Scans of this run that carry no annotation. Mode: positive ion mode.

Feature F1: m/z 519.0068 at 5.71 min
517.334 11
516.503 15
508.000 16
507.496 100
498.998 21
498.494 52
422.508 15
276.107 9
184.071 27
161.115 12

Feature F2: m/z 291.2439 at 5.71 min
291.243 100
269.900 22
250.936 20
240.929 23
231.214 22
205.203 20
184.944 20
149.136 24
141.099 25
99.047 18

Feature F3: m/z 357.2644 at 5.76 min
357.260 100
338.880 19
337.895 18
281.926 23
271.925 25
253.911 32
248.943 24
207.087 18
158.064 21
113.061 20

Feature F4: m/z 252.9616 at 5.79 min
252.959 55
249.951 15
248.951 11
239.913 11
235.951 15
234.953 100
229.960 8
217.192 15
216.941 10
105.071 10

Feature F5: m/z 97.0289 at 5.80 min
87.000 100

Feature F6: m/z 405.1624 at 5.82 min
405.159 100
370.886 6
370.200 6
367.144 7
351.132 16
303.850 6
277.009 8
258.998 7
241.934 6
202.955 7

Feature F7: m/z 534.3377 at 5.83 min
534.341 100
532.334 13
511.258 8
470.025 8
435.191 8
379.829 8
253.138 8
201.127 8
199.025 8
180.094 8

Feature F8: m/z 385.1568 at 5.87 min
385.160 83
376.203 11
368.146 11
367.148 100
305.204 15
288.190 11
287.192 14
269.172 11
261.175 17
243.170 11

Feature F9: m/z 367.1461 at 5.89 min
367.146 94
365.137 100
351.845 22
342.832 21
306.896 21
305.195 27
287.193 92
261.169 24
243.166 34
225.151 21

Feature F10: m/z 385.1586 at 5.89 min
385.156 100
368.873 29
368.149 40
367.143 41
345.894 23
297.332 20
287.190 54
251.127 22
225.893 20
193.076 22

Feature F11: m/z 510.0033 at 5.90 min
507.495 100
499.015 38
498.490 74
363.372 24
353.195 30
221.115 27
161.120 30
133.087 26
117.092 28
81.032 23

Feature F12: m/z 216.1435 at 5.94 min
213.073 79
205.141 76
199.051 98
198.937 54
182.933 79
180.057 81
176.973 28
174.975 89
162.041 100
111.116 94

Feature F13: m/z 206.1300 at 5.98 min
203.062 77
195.062 67
185.931 55
155.088 31
154.955 93
112.073 100
97.102 64

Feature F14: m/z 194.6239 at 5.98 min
192.967 17
188.954 15
178.988 4
176.981 100
176.100 17
174.980 4
95.082 14

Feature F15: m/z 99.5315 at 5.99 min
97.029 55
92.100 5
88.064 2
88.023 100
87.006 19
82.022 7
79.018 20

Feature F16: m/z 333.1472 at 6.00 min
333.144 100
328.849 14
310.664 12
309.152 24
298.915 15
287.231 14
233.932 17
162.030 11
159.120 12
105.068 17

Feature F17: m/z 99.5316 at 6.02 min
97.030 60
91.933 3
90.992 4
88.091 3
88.024 100
87.005 8
82.016 7
79.019 23

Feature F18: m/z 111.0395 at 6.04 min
99.531 100
99.183 13
98.964 8
90.525 98
79.022 55

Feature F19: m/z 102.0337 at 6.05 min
97.028 73
84.960 100
79.019 27

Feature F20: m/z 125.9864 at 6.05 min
120.980 21
107.971 11
88.953 7
84.960 100

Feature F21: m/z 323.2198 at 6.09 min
323.220 100
321.062 9
308.896 12
299.908 10
287.202 8
275.076 14
254.812 8
247.167 9
194.912 9
173.124 9

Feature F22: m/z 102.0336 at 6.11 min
97.033 47
88.022 61
87.986 8
87.877 33
84.963 100
79.017 44

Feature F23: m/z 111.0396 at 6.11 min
109.029 16
108.876 3
100.099 3
97.028 100
96.007 12
88.023 100
82.023 15
79.018 47

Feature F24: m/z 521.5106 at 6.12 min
519.846 14
519.328 28
516.502 10
511.944 11
510.009 15
507.502 100
498.491 30
491.503 9
429.714 9
356.184 10

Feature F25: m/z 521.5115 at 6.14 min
519.836 20
519.335 46
507.498 100
498.495 48
454.938 24
453.977 24
451.491 44
386.477 26
355.791 20
248.936 20

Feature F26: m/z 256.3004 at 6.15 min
256.299 100
254.270 7
238.022 10
223.952 7
223.924 2
218.092 7
200.922 9
179.054 3
170.082 7
150.088 7

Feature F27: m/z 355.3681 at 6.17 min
355.366 88
337.210 9
334.055 12
308.914 13
308.891 9
283.279 12
282.278 100
253.117 12
253.075 11
100.112 10

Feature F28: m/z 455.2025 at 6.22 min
438.193 24
437.185 100
422.832 22
410.744 23
375.250 28
374.245 18
320.881 23
312.837 19
302.875 18
243.162 22

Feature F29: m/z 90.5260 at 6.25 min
88.022 100
79.018 60

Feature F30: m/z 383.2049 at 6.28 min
383.205 100
381.206 7
368.881 7
363.846 7
338.175 7
281.131 7
279.862 7
271.079 7
245.067 7
182.090 7

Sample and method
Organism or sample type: Homo sapiens
Mass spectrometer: maXis
Study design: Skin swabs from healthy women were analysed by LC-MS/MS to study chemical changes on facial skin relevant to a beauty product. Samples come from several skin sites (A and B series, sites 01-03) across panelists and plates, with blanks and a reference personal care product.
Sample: material: facial skin swab; extract: ethanol-water 1:1; method: C18 reverse phase, ESI positive, maXis; clinical group: healthy
Title: Shiseido skin samples
Keywords: skin, beauty products
